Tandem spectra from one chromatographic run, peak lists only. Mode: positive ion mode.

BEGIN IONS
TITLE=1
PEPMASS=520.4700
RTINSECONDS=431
458.1969 999
441.2179 901
517.2247 852
124.0915 718
365.1952 718
482.2520 682
424.6994 597
381.2009 585
203.1034 572
205.1172 572
END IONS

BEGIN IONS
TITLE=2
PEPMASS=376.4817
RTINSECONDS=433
374.2495 999
374.3053 433
99.0321 422
133.0682 375
220.9665 346
268.1093 346
300.3173 346
249.0986 323
326.1866 312
146.0717 300
END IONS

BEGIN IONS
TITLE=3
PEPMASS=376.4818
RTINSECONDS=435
374.2425 999
270.2248 919
311.2564 812
328.0400 759
320.1699 746
145.0970 732
335.7396 706
138.0959 692
289.1235 692
342.2314 692
END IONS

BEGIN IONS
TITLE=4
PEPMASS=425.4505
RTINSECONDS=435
407.3256 999
327.1565 986
288.9195 973
355.2141 920
413.0742 802
176.9992 763
289.9191 763
286.0292 750
153.0628 723
155.0634 723
END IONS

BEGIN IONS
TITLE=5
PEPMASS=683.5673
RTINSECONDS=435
579.2634 999
637.2534 857
533.2168 744
534.2194 671
496.2052 631
605.2352 631
665.2659 530
495.2054 465
666.2640 465
597.2600 449
END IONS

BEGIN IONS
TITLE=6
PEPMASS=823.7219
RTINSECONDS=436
313.1062 999
531.2234 918
259.0911 849
314.1046 762
429.1870 749
305.1001 600
763.3414 581
347.1072 550
821.4506 462
766.3336 450
END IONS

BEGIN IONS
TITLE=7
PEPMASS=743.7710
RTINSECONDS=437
396.2268 999
381.2033 488
273.1456 270
397.2294 236
370.2122 163
371.2081 94
398.2302 80
311.2536 77
343.2227 69
241.1168 68
END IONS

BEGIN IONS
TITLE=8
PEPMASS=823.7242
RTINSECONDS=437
763.3377 999
305.1004 937
411.1791 893
247.0947 755
373.1234 721
331.1138 649
471.2016 605
259.0928 577
313.1050 577
287.0857 571
END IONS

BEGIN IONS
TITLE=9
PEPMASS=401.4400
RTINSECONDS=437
311.2353 999
399.2467 721
399.3050 693
293.2248 666
269.2256 584
229.1578 579
294.2373 497
201.1667 475
381.3256 437
398.7613 437
END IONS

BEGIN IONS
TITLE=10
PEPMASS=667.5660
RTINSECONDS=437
589.2427 999
649.2712 565
590.2431 511
650.2726 439
617.2382 417
579.2643 303
561.1959 217
545.1985 207
580.2531 192
263.1307 183
END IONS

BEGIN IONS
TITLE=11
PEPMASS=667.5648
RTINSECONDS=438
589.2452 999
649.2613 557
650.2681 441
533.2190 366
590.2444 334
617.2388 281
503.2047 254
504.2072 240
579.2559 207
618.2436 203
END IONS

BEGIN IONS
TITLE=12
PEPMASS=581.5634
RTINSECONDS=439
404.2200 999
289.1782 968
421.2370 893
579.3584 848
407.2180 832
301.2152 802
327.1871 802
553.2764 802
223.1107 787
446.3506 787
END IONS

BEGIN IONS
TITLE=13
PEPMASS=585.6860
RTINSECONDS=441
583.3654 999
123.1298 927
432.2142 871
425.2512 842
123.0834 828
535.6885 828
581.3220 785
434.9986 771
477.2466 771
373.1724 728
END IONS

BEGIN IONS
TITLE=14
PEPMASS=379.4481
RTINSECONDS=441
287.2353 999
269.2276 275
288.2382 246
171.1165 172
173.1325 171
177.1616 156
241.2011 153
203.1795 146
217.1564 132
245.2255 132
END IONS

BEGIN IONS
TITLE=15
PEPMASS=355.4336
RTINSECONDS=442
336.7532 999
353.2663 833
268.2615 742
195.0989 696
241.1567 696
216.1528 666
220.9329 666
277.2162 635
315.1579 635
321.2132 620
END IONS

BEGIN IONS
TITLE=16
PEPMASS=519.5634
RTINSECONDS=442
517.3679 999
248.1279 910
333.1515 777
480.9897 755
331.1569 677
359.1734 666
502.2544 599
299.0798 588
511.2714 555
266.0045 544
END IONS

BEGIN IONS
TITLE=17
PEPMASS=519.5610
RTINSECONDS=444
248.1227 999
252.1060 677
517.2201 634
517.3817 634
261.1233 602
312.6794 537
338.1971 537
353.1800 537
356.2343 537
205.1503 526
END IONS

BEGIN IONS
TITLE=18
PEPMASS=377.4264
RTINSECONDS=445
287.2369 999
375.2499 652
269.2264 469
135.0786 315
270.2305 299
288.2384 292
121.0970 260
295.1812 260
335.1718 254
203.1780 235
END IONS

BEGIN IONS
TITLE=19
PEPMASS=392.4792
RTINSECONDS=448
221.1738 999
374.3050 996
250.1764 876
236.1614 854
375.3024 757
290.2076 705
220.1674 574
222.1806 490
264.1913 391
178.1184 317
END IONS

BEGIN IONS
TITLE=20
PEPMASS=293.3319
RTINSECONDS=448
160.1312 999
160.1588 553
205.1595 464
199.1476 419
142.1203 410
291.7618 393
109.0946 384
161.1424 384
291.1569 384
156.0952 375
END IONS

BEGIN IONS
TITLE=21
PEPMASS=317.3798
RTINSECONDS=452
285.2187 999
267.2102 826
286.2259 556
315.2243 556
117.0672 409
173.1325 409
91.0528 374
183.1138 370
175.1464 366
173.0944 343
END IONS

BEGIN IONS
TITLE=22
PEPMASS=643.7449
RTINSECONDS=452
357.2339 999
244.1085 983
511.1161 919
281.1238 838
125.0592 822
599.2380 822
373.1830 789
485.1115 789
226.9518 757
319.2951 757
END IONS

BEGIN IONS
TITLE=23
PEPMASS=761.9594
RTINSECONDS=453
392.3123 999
262.1766 745
393.3160 321
263.1794 176
374.3069 81
192.1335 39
264.1805 39
193.1405 37
394.3242 35
389.2551 34
END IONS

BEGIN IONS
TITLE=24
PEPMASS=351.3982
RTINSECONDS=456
335.2917 999
142.1584 751
156.1733 665
196.1676 417
175.1443 337
209.1558 309
210.1827 287
191.1472 231
111.1151 228
143.1617 225
END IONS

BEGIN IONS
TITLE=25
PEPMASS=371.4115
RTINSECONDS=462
205.0810 999
308.2036 730
369.2393 595
226.9502 576
207.1253 538
302.7019 538
327.1979 500
109.1000 490
340.1591 490
293.2119 480
END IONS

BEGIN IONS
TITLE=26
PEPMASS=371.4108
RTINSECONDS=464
354.3043 999
330.8832 896
213.1191 837
188.1039 764
305.7110 764
354.2518 749
228.1976 720
360.7002 720
369.2520 720
233.0021 705
END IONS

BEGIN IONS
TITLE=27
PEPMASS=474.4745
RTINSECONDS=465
269.1810 999
301.1685 725
420.6921 654
397.2343 630
467.6708 630
414.3128 607
195.1500 595
216.0751 595
261.0926 595
308.1551 595
END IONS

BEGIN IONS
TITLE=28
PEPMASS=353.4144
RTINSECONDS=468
316.2344 999
173.1308 921
278.2439 813
351.2400 813
263.2361 754
151.1459 588
223.1669 578
125.0928 539
125.1306 539
319.2600 539
END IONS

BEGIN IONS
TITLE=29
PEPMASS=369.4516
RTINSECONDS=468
111.0825 999
291.2428 916
350.2590 849
267.1658 833
315.2550 833
310.1809 816
223.0451 766
292.1161 733
299.2020 733
367.2034 733
END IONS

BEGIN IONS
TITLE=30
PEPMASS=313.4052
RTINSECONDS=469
239.2347 999
257.2470 503
201.1299 456
145.1206 400
282.1862 392
280.1875 360
305.1445 360
251.1951 352
109.1014 336
201.0453 336
END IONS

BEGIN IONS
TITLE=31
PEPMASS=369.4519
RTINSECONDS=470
350.2582 999
350.7593 500
112.0304 256
282.1729 252
231.1479 243
240.1610 239
147.1219 235
130.9986 230
95.0835 226
176.0711 213
END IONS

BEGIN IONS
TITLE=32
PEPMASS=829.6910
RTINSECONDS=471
827.3680 999
556.2507 853
321.1663 775
158.9576 685
808.3842 685
176.9751 640
322.1806 640
615.4056 629
625.4273 629
288.9210 617
END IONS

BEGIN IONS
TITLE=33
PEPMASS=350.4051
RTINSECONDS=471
231.1420 999
295.1945 480
130.9995 390
223.0496 382
112.0278 299
313.1996 253
314.2733 242
175.1492 227
299.2740 220
243.2171 216
END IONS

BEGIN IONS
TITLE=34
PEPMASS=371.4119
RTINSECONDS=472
369.2962 999
131.0873 354
142.0755 341
350.7662 329
305.0573 322
324.1027 322
350.2521 316
193.0263 303
273.1869 303
295.1574 303
END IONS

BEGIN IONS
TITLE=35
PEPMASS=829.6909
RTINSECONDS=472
743.2882 999
290.1636 738
177.1392 641
827.4586 619
721.7861 608
486.9322 586
379.1923 565
378.1197 554
794.0945 532
181.0912 521
END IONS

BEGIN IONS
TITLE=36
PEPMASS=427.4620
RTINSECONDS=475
327.1044 999
306.1286 724
393.3844 689
288.9218 643
160.0331 632
407.2190 586
195.0386 574
282.1892 574
123.0116 563
165.1584 563
END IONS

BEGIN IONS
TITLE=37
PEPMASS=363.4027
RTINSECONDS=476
234.1581 999
275.1595 964
235.1628 247
135.0744 171
346.2415 160
345.2432 153
276.1641 147
235.1263 123
247.1638 120
233.1471 111
END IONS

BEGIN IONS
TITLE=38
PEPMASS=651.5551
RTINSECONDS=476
592.2606 999
563.2620 451
490.1911 441
503.1955 310
623.2493 305
563.2233 301
295.2632 286
591.2618 286
389.2237 281
345.1575 262
END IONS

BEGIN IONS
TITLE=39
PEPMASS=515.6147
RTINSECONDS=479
350.2580 999
350.7591 448
295.1938 180
231.1424 151
351.2599 133
387.2428 102
112.0259 85
313.2712 81
313.2039 63
223.0462 60
END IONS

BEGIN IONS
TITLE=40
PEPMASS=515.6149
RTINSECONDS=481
350.2573 999
350.7595 382
231.1411 173
387.2420 145
351.2626 128
295.1936 126
223.0484 93
313.2035 72
112.0244 57
331.2160 52
END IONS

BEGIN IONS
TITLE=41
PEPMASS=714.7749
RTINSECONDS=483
387.2495 999
259.1293 630
388.2536 187
351.2382 129
353.2643 114
233.1188 100
260.1381 96
711.4385 87
313.2709 83
369.2347 81
END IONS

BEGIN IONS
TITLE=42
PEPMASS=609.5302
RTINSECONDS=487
559.2304 999
551.2617 634
560.2277 533
489.2268 438
476.2215 432
591.2578 421
550.2607 387
423.2568 381
531.2290 370
486.2337 365
END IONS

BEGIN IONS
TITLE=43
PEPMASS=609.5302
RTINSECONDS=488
531.2350 999
503.2390 899
550.2563 894
532.2467 760
476.2195 744
477.2203 705
486.2054 672
560.2299 616
606.4211 566
489.2281 544
END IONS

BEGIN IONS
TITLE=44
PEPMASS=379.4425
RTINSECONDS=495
377.3208 999
376.3195 467
321.2068 220
353.0985 185
192.1891 157
333.8609 155
119.0882 152
224.0023 141
376.9049 141
156.1374 133
END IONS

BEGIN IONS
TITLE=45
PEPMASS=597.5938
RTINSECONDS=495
595.3864 999
130.0615 568
267.1259 559
582.4164 559
236.0856 549
309.1295 529
194.1361 509
289.1402 509
490.3092 509
193.0840 500
END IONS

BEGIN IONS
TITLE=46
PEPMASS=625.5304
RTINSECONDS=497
565.2427 999
538.2491 949
465.2262 740
566.2516 718
623.2537 695
493.2614 613
521.2525 609
522.2516 609
451.2162 581
539.2520 581
END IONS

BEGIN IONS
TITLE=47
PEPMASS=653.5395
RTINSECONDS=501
566.2497 999
650.4234 836
635.2603 821
651.2800 762
567.2552 651
503.2072 599
537.2537 540
651.4283 540
594.2368 496
517.2196 488
END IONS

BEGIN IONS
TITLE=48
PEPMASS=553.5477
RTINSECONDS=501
442.2061 999
414.8378 845
400.1688 830
277.1854 799
179.0053 784
539.5068 784
171.0008 768
247.2298 753
332.1757 738
445.0854 738
END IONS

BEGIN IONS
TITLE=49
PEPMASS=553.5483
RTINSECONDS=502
551.3530 999
158.9672 640
505.2699 640
105.0568 628
436.1347 617
111.0401 595
537.3646 584
220.9304 573
394.1927 573
431.2780 573
END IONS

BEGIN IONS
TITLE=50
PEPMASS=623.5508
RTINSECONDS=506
550.2573 999
531.2394 665
504.2496 485
559.2282 433
605.2693 433
503.2437 413
460.2206 360
535.2191 334
532.2422 331
407.2198 321
END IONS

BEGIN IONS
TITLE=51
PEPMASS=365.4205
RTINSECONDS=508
263.1613 999
264.1646 304
222.1527 229
149.0914 197
347.2534 147
193.1166 141
237.1445 122
251.1618 96
348.2582 89
265.1567 82
END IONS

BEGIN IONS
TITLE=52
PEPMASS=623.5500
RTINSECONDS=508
551.2574 999
531.2448 869
550.2571 837
533.2532 804
559.2332 764
173.0967 755
503.2362 698
489.2312 658
549.2388 617
605.2783 609
END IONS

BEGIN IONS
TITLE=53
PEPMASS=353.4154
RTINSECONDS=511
288.9156 999
351.2840 899
310.2048 825
351.1535 712
137.0939 687
280.1703 687
192.9847 650
263.2371 650
233.0900 612
164.1930 600
END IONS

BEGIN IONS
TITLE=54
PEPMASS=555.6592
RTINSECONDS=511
324.8874 999
381.2561 961
404.9126 924
330.1703 867
98.8730 849
158.0956 849
552.3867 849
189.1231 810
296.8895 792
420.3331 792
END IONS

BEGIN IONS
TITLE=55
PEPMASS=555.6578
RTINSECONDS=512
553.2529 999
553.3492 815
552.8015 684
282.0552 671
534.6520 657
199.1084 644
237.1204 605
539.6050 605
133.0652 592
365.2719 578
END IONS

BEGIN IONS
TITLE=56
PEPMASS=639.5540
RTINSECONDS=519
538.2607 999
451.2115 672
539.2583 539
561.2452 524
637.3034 467
493.2612 422
565.2435 388
562.2483 372
452.2119 330
637.2575 323
END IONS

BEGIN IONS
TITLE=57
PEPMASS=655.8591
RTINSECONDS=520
339.2837 999
340.2902 299
341.2852 129
322.2776 117
315.8549 109
562.7653 105
457.2966 102
615.2939 102
382.1498 100
161.1019 94
END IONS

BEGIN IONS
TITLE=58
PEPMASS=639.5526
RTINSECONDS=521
561.2444 999
538.2551 770
621.2637 566
451.2160 452
501.2206 442
521.2485 442
475.2467 418
565.2385 402
548.2352 358
467.3114 328
END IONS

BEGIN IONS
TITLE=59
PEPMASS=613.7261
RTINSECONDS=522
448.2390 999
344.2120 897
611.2760 874
328.2230 670
400.2693 659
360.3849 647
440.2617 647
578.3438 647
158.9668 624
341.1786 613
END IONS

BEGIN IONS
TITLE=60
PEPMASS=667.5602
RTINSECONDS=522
517.2215 999
649.2642 982
589.2536 694
563.2599 630
650.2686 541
621.2665 421
465.1980 405
479.2076 405
566.2424 402
580.2702 402
END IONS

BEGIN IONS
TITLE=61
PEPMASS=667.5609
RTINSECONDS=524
649.2664 999
517.2234 430
563.2639 430
650.2660 302
580.2679 295
518.2252 274
589.2437 255
590.2499 218
621.2713 207
564.2659 186
END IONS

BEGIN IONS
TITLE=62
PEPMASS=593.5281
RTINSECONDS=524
533.2491 999
534.2585 477
505.2229 388
506.2339 307
535.2593 275
591.4247 251
352.2011 235
235.1323 222
460.2230 222
285.2752 218
END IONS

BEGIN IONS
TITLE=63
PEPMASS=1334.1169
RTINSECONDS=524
667.2774 999
668.2802 350
649.2666 213
650.2682 119
669.2801 97
563.2692 41
580.2662 40
226.9519 32
651.2729 25
670.2836 16
END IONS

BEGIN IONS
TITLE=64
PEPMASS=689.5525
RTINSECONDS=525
563.2639 999
564.2699 601
585.2456 545
565.2688 398
184.0705 388
645.2054 235
630.2304 219
371.1089 183
379.0474 173
227.9563 163
END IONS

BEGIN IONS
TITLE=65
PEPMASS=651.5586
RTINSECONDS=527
573.2491 999
487.2099 498
633.2699 395
634.2712 324
574.2523 254
564.2620 245
601.2415 236
602.2456 236
563.2607 221
517.2271 213
END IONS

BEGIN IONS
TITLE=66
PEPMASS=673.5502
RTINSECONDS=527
670.2775 999
501.1669 794
356.7865 746
613.2404 746
266.9887 638
303.1959 638
158.9650 626
287.1332 614
177.0510 602
239.1154 602
END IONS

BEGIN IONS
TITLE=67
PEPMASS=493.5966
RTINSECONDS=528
419.3142 999
378.3078 383
407.3006 383
420.3175 323
288.9206 288
159.1148 283
390.2391 278
137.0606 267
98.0984 262
257.1032 262
END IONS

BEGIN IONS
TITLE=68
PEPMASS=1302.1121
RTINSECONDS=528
651.2805 999
652.2838 490
633.2720 197
653.2847 98
634.2703 53
574.2518 48
635.2711 42
573.2463 42
654.2873 38
575.2752 19
END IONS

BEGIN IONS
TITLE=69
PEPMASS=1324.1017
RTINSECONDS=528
673.2619 999
674.2661 427
675.2675 113
651.2870 28
676.2609 24
641.2405 24
652.2869 23
632.2399 20
690.2331 19
609.3259 19
END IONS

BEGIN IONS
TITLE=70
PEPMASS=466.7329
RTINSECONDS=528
156.0673 999
463.7686 907
147.0774 851
464.3602 832
463.2631 759
451.2472 740
449.2754 721
195.1098 685
385.2902 666
283.1746 648
END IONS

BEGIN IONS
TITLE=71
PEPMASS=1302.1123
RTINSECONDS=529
651.2808 999
652.2823 497
633.2682 326
653.2876 157
634.2739 128
635.2737 49
573.2443 48
654.2911 35
650.4308 25
574.2518 22
END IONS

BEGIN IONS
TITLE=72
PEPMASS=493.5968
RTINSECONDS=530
491.3169 999
378.2969 699
407.3131 644
393.3149 610
283.2549 599
284.1699 588
369.2436 577
414.2613 566
452.4314 566
121.0632 555
END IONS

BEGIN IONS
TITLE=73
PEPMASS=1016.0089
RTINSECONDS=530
673.2618 999
674.2622 375
675.2691 110
613.2396 69
629.2862 58
466.5279 51
150.1021 50
481.2946 49
641.2728 49
642.2425 47
END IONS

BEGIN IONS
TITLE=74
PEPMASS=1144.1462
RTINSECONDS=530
673.2628 999
674.2644 631
675.2687 163
613.2565 128
245.0968 98
455.7005 88
515.2739 86
457.1289 84
843.4379 84
319.1121 82
END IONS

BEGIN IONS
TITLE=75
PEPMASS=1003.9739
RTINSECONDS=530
673.2601 999
674.2683 564
675.2606 228
613.2432 99
257.1350 84
1001.5912 79
149.0653 74
735.4567 73
676.2758 71
203.1456 69
END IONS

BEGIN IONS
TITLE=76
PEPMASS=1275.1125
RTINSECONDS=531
623.2863 999
624.2885 591
673.2637 191
674.2725 156
625.2851 135
625.3618 106
226.9492 95
820.4987 87
587.0136 82
605.2674 82
END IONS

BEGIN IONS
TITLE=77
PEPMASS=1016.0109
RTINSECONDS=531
673.2613 999
674.2737 254
675.2697 150
665.2353 145
215.1068 92
224.0375 90
203.0580 85
241.1104 85
147.0752 80
507.2748 80
END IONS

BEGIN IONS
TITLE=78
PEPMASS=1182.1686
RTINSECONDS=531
533.2540 999
534.2573 589
535.2639 160
651.2789 99
532.2524 91
515.2404 84
723.3071 84
469.1970 83
549.2090 74
536.2673 73
END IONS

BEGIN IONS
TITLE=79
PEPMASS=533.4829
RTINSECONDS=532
515.2438 999
516.2482 441
500.2204 312
517.2490 186
505.2583 123
501.2237 121
487.2470 112
518.2356 107
506.2593 103
471.2559 78
END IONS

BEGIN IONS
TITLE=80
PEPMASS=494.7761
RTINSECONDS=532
345.1167 999
163.1081 709
255.2181 673
239.0601 615
482.2563 592
112.9986 569
218.8675 523
365.2555 523
461.6932 523
141.0355 511
END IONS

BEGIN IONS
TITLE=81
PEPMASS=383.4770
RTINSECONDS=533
313.2049 999
295.1982 911
262.0728 882
159.1175 823
272.8832 779
108.0866 764
107.1082 750
307.1587 735
270.2795 720
271.0881 691
END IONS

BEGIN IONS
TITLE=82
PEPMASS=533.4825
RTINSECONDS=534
515.2441 999
516.2477 466
500.2203 252
517.2535 131
501.2241 114
505.2586 112
487.2489 108
487.2117 64
471.1869 63
488.2543 59
END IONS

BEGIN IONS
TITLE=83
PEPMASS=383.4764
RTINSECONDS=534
295.1929 999
313.2027 999
185.0617 509
123.1126 490
329.0421 490
254.2083 472
345.1303 472
131.0822 435
218.9470 435
157.0984 416
END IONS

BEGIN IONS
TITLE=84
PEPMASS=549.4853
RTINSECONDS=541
504.2462 999
476.2171 898
461.1945 723
521.2516 713
503.2428 704
421.2408 580
477.2192 534
478.2228 460
522.2612 442
478.2636 437
END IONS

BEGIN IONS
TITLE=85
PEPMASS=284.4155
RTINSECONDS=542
206.2108 999
145.0447 859
172.1779 859
153.1263 827
255.1786 796
111.0792 780
122.0324 780
214.2135 780
250.9181 765
144.1379 718
END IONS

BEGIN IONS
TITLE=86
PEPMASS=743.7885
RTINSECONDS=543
740.6329 999
343.0650 911
254.0990 876
430.9114 876
740.5298 876
169.0434 859
725.5314 859
740.8818 824
420.6916 789
168.0978 771
END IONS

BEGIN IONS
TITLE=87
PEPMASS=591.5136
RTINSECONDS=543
531.2368 999
306.2739 736
495.5716 672
285.2701 590
566.1647 572
337.1386 563
111.0805 527
249.1906 509
287.1384 481
487.2831 481
END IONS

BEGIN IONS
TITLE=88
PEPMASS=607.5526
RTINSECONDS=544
535.2675 999
533.2556 985
534.2524 980
447.2169 540
536.2720 526
460.2200 459
434.2333 339
461.2337 306
594.4939 282
519.2731 272
END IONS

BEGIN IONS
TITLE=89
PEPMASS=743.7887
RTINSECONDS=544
739.6359 999
741.4213 846
157.0978 717
199.9644 693
427.2645 658
568.1658 658
217.1510 646
239.2347 646
276.1396 634
332.8237 623
END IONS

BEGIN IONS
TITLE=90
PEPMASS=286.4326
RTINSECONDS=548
284.2951 999
251.1336 143
178.1700 140
211.1327 140
220.9476 137
220.9268 134
224.1297 128
240.2427 128
268.2971 124
273.2150 115
END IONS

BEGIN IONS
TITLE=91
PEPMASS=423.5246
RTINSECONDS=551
421.3051 999
248.1022 943
355.6848 802
421.2377 760
261.1159 732
201.1281 704
331.1847 704
157.0354 647
370.2912 633
123.0790 605
END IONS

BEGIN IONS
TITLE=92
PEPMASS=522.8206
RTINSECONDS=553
443.2644 999
519.2166 961
270.3137 835
381.2997 620
370.2578 594
416.2809 569
453.1726 569
228.1363 557
430.1206 544
359.7428 531
END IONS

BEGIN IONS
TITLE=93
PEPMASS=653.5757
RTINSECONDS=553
565.2452 999
566.2487 458
650.4609 433
651.3132 333
651.4683 259
601.2874 207
574.2552 200
565.3000 158
522.2574 137
563.2733 131
END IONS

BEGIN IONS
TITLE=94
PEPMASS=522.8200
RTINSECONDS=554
453.3518 999
270.3184 837
520.5864 786
472.2605 699
329.2357 687
307.1261 662
501.3343 649
320.8839 624
148.0754 587
233.8301 574
END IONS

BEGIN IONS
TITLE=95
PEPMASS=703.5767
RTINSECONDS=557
226.9509 999
617.2726 967
615.2551 856
616.2600 856
430.9114 674
612.2337 610
158.9634 500
498.8977 473
701.5257 467
588.2208 428
END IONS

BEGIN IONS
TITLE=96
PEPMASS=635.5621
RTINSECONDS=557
575.2647 999
576.2678 935
294.9389 275
430.9091 256
547.2715 256
548.2672 247
577.2682 237
460.2275 218
632.4405 211
90.9754 202
END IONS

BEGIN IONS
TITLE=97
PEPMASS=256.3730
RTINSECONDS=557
90.8673 999
103.0728 912
117.9607 912
200.0116 894
154.9548 824
238.2501 807
206.0221 771
112.1133 736
197.1123 701
185.2365 614
END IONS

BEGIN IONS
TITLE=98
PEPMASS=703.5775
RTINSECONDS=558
612.2321 999
617.2656 857
616.2643 851
615.2618 777
430.9118 666
602.2392 610
226.9504 586
613.2387 512
569.2159 500
643.2415 432
END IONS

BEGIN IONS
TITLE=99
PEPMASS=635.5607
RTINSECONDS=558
575.2628 999
576.2712 485
226.9509 465
547.2809 424
548.2798 274
473.1879 257
547.2282 233
488.2143 228
446.2146 221
633.4249 199
END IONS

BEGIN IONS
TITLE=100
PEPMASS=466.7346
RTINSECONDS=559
242.2849 999
134.0971 888
367.2653 856
169.0025 841
219.9959 777
226.9773 697
387.2412 634
214.2520 619
460.8074 602
133.0966 587
END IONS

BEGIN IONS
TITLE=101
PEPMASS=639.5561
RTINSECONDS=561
552.2720 999
535.2701 995
553.2761 934
451.2112 781
507.2791 763
503.2423 755
536.2724 645
579.2545 611
537.2544 567
466.2344 493
END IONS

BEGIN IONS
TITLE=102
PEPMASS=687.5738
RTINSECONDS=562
656.2588 999
556.2056 701
657.2620 627
541.1825 602
523.1771 434
557.2104 301
524.1804 294
684.5734 259
685.4662 259
555.2103 242
END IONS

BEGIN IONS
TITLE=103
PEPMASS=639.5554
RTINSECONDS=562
552.2719 999
466.2403 498
535.2690 452
503.2422 436
421.2392 359
492.2211 333
637.3010 305
508.2825 292
551.2717 292
465.2276 289
END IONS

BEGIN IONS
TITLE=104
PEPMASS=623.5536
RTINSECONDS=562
545.2512 999
573.2438 680
503.2454 531
535.2743 500
574.2559 464
546.2575 440
605.2814 436
507.2361 373
477.2249 311
521.2219 311
END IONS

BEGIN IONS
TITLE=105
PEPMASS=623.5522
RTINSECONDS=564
573.2545 999
545.2541 929
546.2573 740
574.2515 433
267.1768 398
158.9676 391
591.2579 377
475.2196 370
336.1867 363
536.2975 363
END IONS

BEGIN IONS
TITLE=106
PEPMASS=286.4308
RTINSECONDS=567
284.2916 999
220.9333 757
118.0891 560
133.0948 467
188.1116 448
144.0983 430
192.9732 392
202.8882 383
240.1816 374
270.8363 374
END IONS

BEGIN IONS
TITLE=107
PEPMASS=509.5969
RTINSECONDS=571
197.1133 999
467.3448 916
507.3076 785
507.8016 761
507.3205 690
185.1164 678
140.9863 666
156.9891 630
214.1455 630
254.1456 607
END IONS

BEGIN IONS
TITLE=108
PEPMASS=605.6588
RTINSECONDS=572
293.1366 999
313.2704 342
294.1357 323
349.1625 185
314.2709 171
177.0461 137
448.1977 135
292.0607 120
602.4363 120
137.1100 118
END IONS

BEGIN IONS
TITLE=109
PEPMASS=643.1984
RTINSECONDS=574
639.4160 999
625.4974 696
640.3075 571
641.3938 553
207.0680 464
224.0861 455
349.1691 455
370.2596 455
624.4222 455
598.3956 428
END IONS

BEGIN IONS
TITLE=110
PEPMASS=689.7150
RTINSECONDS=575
461.2153 999
321.1670 984
391.2410 320
303.1648 266
479.2265 254
687.3466 232
480.2333 229
226.9491 217
322.1687 214
686.9487 214
END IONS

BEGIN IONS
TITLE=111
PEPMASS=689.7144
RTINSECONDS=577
321.1671 999
461.2101 869
462.2119 390
322.1696 385
686.9455 367
687.4338 363
226.9578 273
409.2538 269
142.1893 260
463.2912 246
END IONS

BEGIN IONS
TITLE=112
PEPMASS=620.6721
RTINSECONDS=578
226.9499 999
618.4799 756
288.9247 520
236.0987 452
199.1117 385
135.0747 365
293.2056 317
617.3431 317
137.0919 311
193.0764 304
END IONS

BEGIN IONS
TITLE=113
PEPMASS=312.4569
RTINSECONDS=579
310.3091 999
270.2785 774
137.1316 636
250.1116 598
246.8526 421
235.1245 411
297.2642 401
149.9911 392
126.1277 372
310.3530 372
END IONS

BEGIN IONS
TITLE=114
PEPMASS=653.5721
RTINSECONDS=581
549.2832 999
503.2417 833
566.2883 737
635.2875 572
504.2516 512
550.2880 501
552.2717 490
407.2192 476
421.2450 462
422.2470 460
END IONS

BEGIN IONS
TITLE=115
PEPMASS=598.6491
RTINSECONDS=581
596.9155 999
578.4880 698
94.0657 626
595.9214 602
226.9702 590
439.7512 578
571.7720 566
596.5944 554
595.3792 542
178.1154 530
END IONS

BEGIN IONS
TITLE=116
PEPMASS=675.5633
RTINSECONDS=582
549.2838 999
550.2886 776
631.2844 364
616.2649 320
571.2714 293
498.2007 216
421.2387 213
673.4836 199
515.2317 187
504.2454 172
END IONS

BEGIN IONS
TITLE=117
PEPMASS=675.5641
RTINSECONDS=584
549.2879 999
550.2880 643
571.2642 472
673.4274 313
631.2916 267
404.9276 251
599.2638 241
551.2990 227
657.4161 221
449.3370 188
END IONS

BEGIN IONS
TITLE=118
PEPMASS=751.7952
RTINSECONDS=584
710.3730 999
362.9227 581
748.4695 527
692.4800 519
236.1473 511
749.4987 488
712.3741 480
691.4377 472
219.1069 449
258.2226 434
END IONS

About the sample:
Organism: Cyanobacteria
Acquired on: maXis
Preparation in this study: Cyanobacterial extracts fractionated in 96-well plates, analyzed by LC-ESI-qToF MS/MS on a maXis instrument.
Study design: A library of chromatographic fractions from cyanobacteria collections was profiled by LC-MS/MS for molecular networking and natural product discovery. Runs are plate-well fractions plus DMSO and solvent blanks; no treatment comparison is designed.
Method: LC-ESI-qToF MS/MS, maXis
Study: Cyanobacteria
